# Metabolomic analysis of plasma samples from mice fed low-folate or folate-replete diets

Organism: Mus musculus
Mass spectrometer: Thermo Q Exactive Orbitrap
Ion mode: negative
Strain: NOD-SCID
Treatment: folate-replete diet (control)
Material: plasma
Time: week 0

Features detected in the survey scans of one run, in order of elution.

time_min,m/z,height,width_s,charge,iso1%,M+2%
2.25,163.040,2.4e5,14,-,-,-
2.25,242.013,1.5e5,10,-,-,-
2.25,94.069,7.1e4,8,-,-,-
2.25,328.123,6.4e4,6,-,-,-
2.27,182.046,5.0e5,14,-,-,-
2.27,215.003,4.6e5,11,1,9,-
2.27,170.997,2.4e5,14,-,-,-
2.27,242.050,2.3e5,12,-,-,-
2.27,194.906,1.6e5,11,-,-,-
2.27,317.035,1.4e5,10,-,-,-
2.27,207.013,1.4e5,9,-,-,-
2.27,138.056,1.0e5,13,-,-,-
2.27,157.051,7.9e4,23,-,-,-
2.29,293.017,2.1e5,8,-,-,-
2.29,125.900,1.6e5,14,-,-,-
2.29,116.929,1.4e5,21,-,-,-
2.29,234.975,1.1e5,9,-,-,-
2.29,197.049,6.0e4,9,-,-,-
2.29,858.527,5.3e4,14,-,-,-
2.29,218.083,4.3e4,11,-,-,-
2.31,139.007,2.7e5,13,-,-,-
2.31,182.083,9.5e4,31,-,-,-
2.31,474.148,7.7e4,7,-,-,-
2.31,208.066,5.8e4,7,-,-,-
2.31,859.540,4.8e4,12,-,-,-
2.31,105.056,4.4e4,15,-,-,-
2.33,169.099,2.5e5,16,-,-,-
2.33,144.046,1.6e5,11,-,-,-
2.33,176.987,1.0e5,9,-,-,-
2.33,232.024,1.0e5,12,-,-,-
2.33,160.041,7.8e4,12,-,-,-
2.33,380.048,6.5e4,6,-,-,-
2.35,203.002,4.9e5,11,1,10,-
2.35,146.025,1.6e5,11,-,-,-
2.35,133.087,5.9e4,19,-,-,-
2.37,93.034,5.1e5,6,-,-,-
2.37,213.964,8.3e4,11,-,-,-
2.37,235.122,4.4e4,8,-,-,-
2.39,79.957,2.3e5,6,-,-,-
2.39,112.986,2.3e5,12,-,-,-
2.39,123.057,1.2e5,226,-,-,-
2.39,174.023,6.7e4,19,-,-,-
2.41,130.088,1.7e5,33,-,-,-
2.41,364.141,6.1e4,39,-,-,-
2.41,152.036,5.1e4,51,-,-,-
2.41,850.614,4.2e4,28,-,-,-
2.43,172.933,1.9e5,7,-,-,-
2.43,125.900,1.8e5,39,-,-,-
2.43,218.997,9.5e4,12,-,-,-
2.45,593.151,3.0e5,7,1,33,-
2.45,138.028,6.6e4,9,-,-,-
2.45,164.036,5.2e4,22,-,-,-
2.45,874.680,5.1e4,31,-,-,-
2.45,241.977,4.8e4,9,-,-,-
2.45,171.984,4.0e4,10,-,-,-
2.47,368.973,3.6e5,7,-,-,-
2.47,80.965,2.9e5,143,-,-,-
2.47,469.130,2.0e5,12,1,24,-
2.47,188.003,7.6e4,15,-,-,-
2.47,167.083,4.1e4,14,-,-,-
2.49,149.001,1.2e5,10,-,-,-
2.49,206.997,8.2e4,14,-,-,-
2.49,384.080,5.6e4,9,-,-,-
2.49,123.045,4.4e4,33,-,-,-
2.51,105.936,2.5e5,43,-,-,-
2.51,269.046,2.2e5,18,1,24,-
2.51,138.020,9.9e4,39,-,-,-
2.51,136.017,7.6e4,13,-,-,-
2.51,203.998,5.2e4,9,-,-,-
2.51,161.002,4.9e4,9,-,-,-
2.51,233.104,4.8e4,38,-,-,-
2.53,151.040,2.3e5,28,-,-,-
2.53,173.003,1.5e5,12,-,-,-
2.53,173.005,1.1e5,9,-,-,-
2.53,172.977,9.8e4,12,-,-,-
2.53,94.069,5.8e4,6,-,-,-
2.55,92.022,8.3e4,16,-,-,-
2.55,119.050,5.4e4,19,-,-,-
2.57,74.991,1.5e5,21,-,-,-
2.57,227.998,1.5e5,11,-,-,-
2.57,171.013,1.3e5,12,-,-,-
2.57,94.982,4.3e4,13,-,-,-
2.57,235.122,4.1e4,52,-,-,-
2.59,113.061,5.7e4,32,-,-,-
2.61,248.974,8.1e4,204,-,-,-
2.61,155.108,8.1e4,21,-,-,-
2.61,167.002,4.6e4,11,-,-,-
2.62,253.051,5.1e5,14,1,16,-
2.62,242.177,3.3e5,9,1,15,-
2.62,514.285,2.6e5,9,1,33,-
2.62,321.045,2.3e5,11,1,19,-
2.62,212.003,1.3e5,9,-,-,-
2.62,187.062,9.0e4,27,-,-,-
2.62,265.120,6.4e4,7,-,-,-
2.62,93.001,5.3e4,33,-,-,-
2.62,125.061,4.9e4,40,-,-,-
2.62,187.007,4.5e4,8,-,-,-
2.62,349.003,4.1e4,21,-,-,-
2.64,147.045,1.0e5,22,-,-,-
2.64,224.023,8.4e4,31,-,-,-
2.64,833.523,4.2e4,57,-,-,-
2.66,131.072,4.0e5,26,-,-,-
2.66,202.018,2.8e5,11,1,8,-
2.66,194.906,1.5e5,18,-,-,-
2.68,74.025,1.3e5,28,-,-,-
2.70,253.018,4.0e5,12,1,13,-
2.70,98.025,1.6e5,20,-,-,-
2.70,213.044,7.8e4,13,-,-,-
2.70,277.076,6.0e4,35,-,-,-
2.70,169.834,4.5e4,15,-,-,-
2.70,107.050,4.0e4,20,-,-,-
2.72,181.992,8.0e4,9,-,-,-
2.72,149.025,6.1e4,14,-,-,-
2.72,148.041,6.1e4,11,-,-,-
2.72,402.103,5.9e4,21,-,-,-
2.72,433.115,5.7e4,45,-,-,-
2.74,248.006,6.9e4,11,-,-,-
2.74,241.120,4.7e4,35,-,-,-
2.76,366.033,2.3e5,17,1,14,-
2.76,194.944,5.8e4,7,-,-,-
2.78,291.001,5.6e4,8,-,-,-
2.78,219.045,5.3e4,19,-,-,-
2.78,230.997,4.8e4,9,-,-,-
2.80,247.029,1.6e5,9,-,-,-
2.80,143.072,1.0e5,81,-,-,-
2.80,220.065,9.3e4,28,-,-,-
2.80,175.983,4.9e4,7,-,-,-
2.82,166.994,8.0e4,209,-,-,-
2.82,213.976,7.3e4,14,-,-,-
2.86,189.055,6.2e4,12,-,-,-
2.88,125.036,4.6e5,6,-,-,-
2.88,189.986,2.0e5,9,-,-,-
2.90,337.040,1.9e5,30,1,21,-
2.90,401.183,4.6e4,39,-,-,-
2.92,79.957,1.4e5,11,-,-,-
2.92,94.069,3.9e4,35,-,-,-
2.92,178.966,3.9e4,8,-,-,-
2.94,194.050,5.7e4,21,-,-,-
2.94,188.917,4.8e4,11,-,-,-
2.96,215.998,1.6e5,11,-,-,-
2.96,188.997,7.6e4,12,-,-,-
2.96,113.036,5.5e4,13,-,-,-
2.96,91.055,3.9e4,12,-,-,-
2.98,279.996,4.6e5,11,1,10,10
2.98,325.094,5.6e4,32,-,-,-
2.98,153.067,4.0e4,39,-,-,-
3.00,429.178,2.2e5,13,1,30,-
3.00,249.089,1.5e5,27,-,-,-
3.00,214.085,1.3e5,13,2,28,-
3.00,241.083,1.2e5,14,-,-,-
3.00,98.949,1.0e5,7,-,-,-
3.02,156.067,2.4e5,25,-,-,-
3.02,188.093,1.3e5,26,-,-,-
3.02,159.012,6.1e4,10,-,-,-
3.02,352.017,6.1e4,14,-,-,-
3.04,244.029,1.9e5,10,-,-,-
3.04,134.061,1.0e5,17,-,-,-
3.04,183.034,8.8e4,11,-,-,-
3.04,142.051,7.7e4,26,-,-,-
3.04,148.044,5.6e4,13,-,-,-
3.06,249.008,3.9e5,11,1,9,-
3.06,144.046,2.4e5,17,-,-,-
3.06,149.028,8.3e4,14,-,-,-
3.06,127.040,4.8e4,77,-,-,-
3.06,165.079,4.6e4,14,-,-,-
3.06,218.013,4.6e4,12,-,-,-
3.08,188.036,2.9e5,16,1,13,-
3.08,227.104,1.2e5,32,-,-,-
3.08,286.040,6.3e4,10,-,-,-
3.08,272.884,4.5e4,106,-,-,-
3.10,192.982,4.8e5,11,1,6,-
3.10,201.114,2.8e5,26,-,-,-
3.10,275.104,6.6e4,18,-,-,-
3.10,264.985,4.3e4,13,-,-,-
3.12,364.020,5.4e4,14,-,-,-
3.12,273.092,4.3e4,37,-,-,-
3.16,419.059,7.8e4,17,-,-,-
3.16,232.029,5.5e4,13,-,-,-
3.16,591.086,4.8e4,19,-,-,-
3.18,139.007,3.8e5,61,-,-,-
3.18,263.060,1.6e5,18,-,-,-
3.18,288.055,4.6e4,19,-,-,-
3.18,411.091,4.0e4,22,-,-,-
3.20,321.148,1.9e5,19,-,-,-
3.20,164.036,4.9e4,18,-,-,-
3.22,351.159,2.7e5,19,1,17,-
3.22,151.052,2.3e5,11,-,-,-
3.22,203.998,1.2e5,13,-,-,-
3.22,396.866,4.7e4,53,-,-,-
3.24,132.868,4.1e5,110,-,-,-
3.24,186.114,3.6e5,29,-,-,-
3.24,170.997,3.5e5,63,-,-,-
3.24,259.046,1.0e5,14,-,-,-
3.24,218.046,6.7e4,14,-,-,-
3.24,285.171,5.9e4,30,-,-,-
3.26,252.088,1.1e5,23,-,-,-
3.28,447.094,3.0e5,26,1,23,-
3.30,459.094,9.7e4,31,-,-,-
3.30,173.958,7.1e4,61,-,-,-
3.30,295.083,4.5e4,25,-,-,-
3.30,229.039,4.5e4,13,-,-,-
3.30,114.020,4.5e4,14,-,-,-
3.30,187.117,4.2e4,28,-,-,-
3.30,114.056,4.2e4,12,-,-,-
3.30,367.162,4.1e4,36,-,-,-
3.32,176.039,4.9e5,22,-,-,-
3.32,131.035,6.1e4,30,-,-,-
3.34,154.948,3.0e5,80,-,-,-
3.34,245.013,1.0e5,12,-,-,-
3.34,113.036,6.5e4,16,-,-,-
3.34,145.070,4.1e4,23,-,-,-
3.36,99.009,1.4e5,22,-,-,-
3.36,94.983,4.7e4,26,-,-,-
3.36,187.993,4.2e4,8,-,-,-
3.36,221.082,3.9e4,194,-,-,-
3.38,125.025,1.2e5,19,-,-,-
3.38,250.072,5.6e4,22,-,-,-
3.38,177.042,3.9e4,20,-,-,-
3.40,125.900,1.6e5,61,-,-,-
3.40,186.078,7.2e4,28,-,-,-
3.40,108.045,6.3e4,12,-,-,-
3.42,195.067,1.6e5,19,-,-,-
3.42,222.992,8.4e4,12,-,-,-
3.44,114.936,4.5e5,88,-,-,-
3.44,174.056,1.1e5,12,-,-,-
3.46,277.120,7.7e4,32,-,-,-
3.46,413.140,6.0e4,12,-,-,-
3.48,445.079,3.0e5,29,1,25,-
3.48,376.017,2.7e5,13,1,18,-
3.48,239.998,1.5e5,13,-,-,-
3.48,232.925,1.2e5,63,-,-,-
3.48,224.033,6.3e4,13,-,-,-
3.48,239.093,4.3e4,81,-,-,-
3.48,269.046,4.1e4,30,-,-,-
3.48,453.994,4.1e4,13,-,-,-
3.50,96.960,4.6e4,14,-,-,-
3.52,231.078,3.3e5,20,1,15,-
3.52,261.088,1.5e5,28,-,-,-
3.54,129.031,1.9e5,11,-,-,-
3.54,386.062,9.2e4,31,-,-,-
3.54,430.127,7.0e4,11,-,-,-
3.54,139.077,6.1e4,16,-,-,-
3.56,183.067,3.7e5,13,1,10,-
3.56,320.896,6.0e4,71,-,-,-
3.58,284.089,1.3e5,19,-,-,-
3.58,285.146,4.7e4,41,-,-,-
3.60,341.064,1.0e5,54,1,19,-
3.60,208.066,7.0e4,22,-,-,-
3.60,319.132,6.5e4,42,-,-,-
3.60,152.047,5.7e4,22,-,-,-
3.60,168.031,4.7e4,22,-,-,-
3.60,309.012,4.3e4,11,-,-,-
3.60,282.984,4.2e4,16,-,-,-
3.62,387.070,3.1e5,26,1,18,11
3.62,255.089,1.0e5,25,-,-,-
3.62,126.056,4.8e4,99,-,-,-
3.64,193.051,2.6e5,19,1,12,-
3.64,220.977,2.1e5,12,-,-,-
3.64,227.068,9.6e4,16,-,-,-
3.64,237.092,5.5e4,32,-,-,-
3.64,94.983,4.9e4,22,-,-,-
3.64,356.100,4.6e4,25,-,-,-
3.64,234.975,4.5e4,12,-,-,-
3.66,233.013,4.6e5,17,1,10,-
3.66,180.034,4.6e5,17,1,5,-
3.66,147.067,2.4e5,23,-,-,-
3.66,193.062,1.0e5,19,-,-,-
3.66,142.051,8.1e4,26,-,-,-
3.66,331.104,4.4e4,19,-,-,-
3.68,137.036,4.3e5,17,1,7,-
3.68,264.001,9.8e4,13,-,-,-
3.70,121.066,1.7e5,18,-,-,-
3.70,119.050,1.2e5,17,-,-,-
3.70,199.997,9.2e4,19,-,-,-
3.72,169.018,2.5e5,18,-,-,-
3.72,358.199,4.6e4,32,-,-,-
3.72,190.966,4.0e4,8,-,-,-
3.74,145.026,2.2e5,17,-,-,-
3.74,243.135,8.0e4,44,-,-,-
3.74,173.046,7.8e4,35,-,-,-
3.74,400.210,7.5e4,35,-,-,-
3.74,358.881,6.0e4,68,-,-,-
3.74,73.041,5.8e4,14,-,-,-
3.76,203.998,4.5e5,12,1,5,6
3.76,85.030,1.9e5,24,-,-,-
3.76,298.914,1.1e5,84,-,-,-
3.76,295.131,5.9e4,66,-,-,-
3.76,431.099,4.7e4,29,-,-,-
3.76,159.067,4.4e4,46,-,-,-
3.78,227.998,3.9e5,13,1,10,-
3.78,203.003,3.2e5,11,1,7,7
3.78,477.178,4.7e4,31,-,-,-
3.80,191.083,8.5e4,18,-,-,-
3.82,177.023,1.7e5,17,-,-,-
3.82,194.046,5.6e4,16,-,-,-
3.82,174.955,4.3e4,60,-,-,-
3.84,138.056,9.6e4,29,-,-,-
3.84,283.083,7.1e4,20,-,-,-
3.84,284.126,6.8e4,38,-,-,-
3.84,167.054,4.3e4,19,-,-,-
3.86,229.120,2.0e5,30,-,-,-
3.86,181.088,5.8e4,27,-,-,-
3.86,222.045,4.7e4,16,-,-,-
3.86,443.168,4.5e4,30,-,-,-
3.86,188.940,4.4e4,71,-,-,-
3.88,190.051,9.2e4,18,-,-,-
3.88,403.198,5.1e4,36,-,-,-
3.88,378.033,4.2e4,8,-,-,-
3.90,200.003,5.5e4,14,-,-,-
3.90,335.903,5.0e4,68,-,-,-
3.92,202.019,1.8e5,11,-,-,-
3.92,172.062,5.9e4,30,-,-,-
3.92,419.012,4.8e4,36,-,-,-
3.96,261.008,7.0e4,13,-,-,-
3.98,226.049,6.8e4,18,-,-,-
3.98,263.040,6.1e4,14,-,-,-
4.00,442.130,8.1e4,11,-,-,-
4.00,464.947,4.4e4,22,-,-,-
4.02,212.011,4.6e5,9,-,-,-
4.02,125.900,1.4e5,12,-,-,-
4.02,251.079,1.4e5,16,-,-,-
4.02,212.088,1.3e5,8,-,-,-
4.02,212.022,7.9e4,13,-,-,-
4.02,169.015,5.9e4,11,-,-,-
4.02,136.041,4.9e4,18,-,-,-
4.02,439.059,4.6e4,13,-,-,-
4.04,107.050,2.2e5,7,-,-,-
4.04,212.016,2.0e5,14,-,-,-
4.04,211.917,1.0e5,7,-,-,-
4.04,211.983,8.8e4,11,-,-,-
4.04,485.927,5.8e4,11,-,-,-
4.06,132.045,3.1e5,15,-,-,-
4.06,462.969,2.2e5,12,1,24,16
4.06,103.040,1.7e5,5,-,-,-
4.06,291.960,1.6e5,9,-,-,-
4.06,507.953,1.5e5,13,1,30,-
4.06,470.071,1.4e5,8,-,-,-
4.06,131.038,1.0e5,9,-,-,-
4.06,252.088,1.0e5,25,-,-,-
4.06,210.995,7.0e4,12,-,-,-
4.06,595.120,6.2e4,9,-,-,-
4.06,81.953,5.9e4,9,-,-,-
4.06,186.056,5.8e4,18,-,-,-
4.06,424.005,5.4e4,8,-,-,-
4.06,311.899,5.3e4,13,-,-,-
4.06,697.964,5.0e4,6,-,-,-
4.06,671.175,5.0e4,12,-,-,-
4.06,143.047,4.4e4,14,-,-,-
4.08,80.965,3.1e5,6,-,-,-
4.08,220.062,2.6e5,21,-,-,-
4.08,425.013,2.6e5,9,1,22,-
4.08,486.934,2.5e5,7,1,14,48
4.08,483.066,1.3e5,9,-,-,-
4.08,273.977,1.2e5,18,-,-,-
4.08,301.093,1.1e5,19,-,-,-
4.08,173.998,9.6e4,14,-,-,-
4.08,158.061,9.1e4,19,-,-,-
4.08,559.120,8.6e4,18,-,-,-
4.08,309.901,8.3e4,9,-,-,-
4.08,681.990,7.9e4,9,1,32,-
4.08,94.983,7.6e4,8,-,-,-
4.08,658.085,7.1e4,12,1,42,-
4.08,116.960,4.1e4,191,-,-,-
4.08,445.935,4.0e4,7,-,-,-
4.08,200.174,3.9e4,25,-,-,-
4.10,115.040,3.9e5,20,-,-,-
4.10,423.091,3.1e5,18,1,19,10
4.10,463.946,2.4e5,21,-,-,-
4.10,489.942,1.3e5,11,1,29,-
4.10,385.968,1.3e5,20,-,-,-
4.10,567.921,7.0e4,8,-,-,-
4.10,636.103,5.8e4,11,-,-,-
4.10,493.914,4.5e4,16,-,-,-
4.10,261.150,4.5e4,161,-,-,-
4.10,969.572,4.4e4,11,-,-,-
4.10,100.041,4.1e4,15,-,-,-
4.10,656.180,4.1e4,13,-,-,-
4.10,242.962,3.9e4,27,-,-,-
4.11,233.985,4.1e5,18,1,9,6
4.11,613.222,1.2e5,19,1,47,-
4.11,116.051,8.1e4,19,-,-,-
4.11,249.959,7.4e4,18,-,-,-
4.11,136.992,5.4e4,101,-,-,-
4.11,465.943,4.4e4,24,-,-,-
4.11,211.098,4.2e4,90,-,-,-
4.11,199.601,4.1e4,51,-,-,-
4.13,107.050,4.4e5,12,1,11,-
4.13,195.114,1.5e5,27,-,-,-
4.13,642.096,1.4e5,14,-,-,-
4.13,106.043,9.5e4,13,-,-,-
4.13,631.178,8.7e4,19,1,36,-
4.13,468.977,6.1e4,12,-,-,-
4.15,390.124,6.8e4,15,-,-,-
4.15,79.955,6.2e4,18,-,-,-
4.15,461.070,5.4e4,18,-,-,-
4.15,472.140,5.3e4,19,-,-,-
4.15,307.141,4.1e4,15,-,-,-
4.17,168.082,1.1e5,378,-,-,-
4.17,414.028,9.1e4,14,-,-,-
4.17,401.047,5.6e4,18,-,-,-
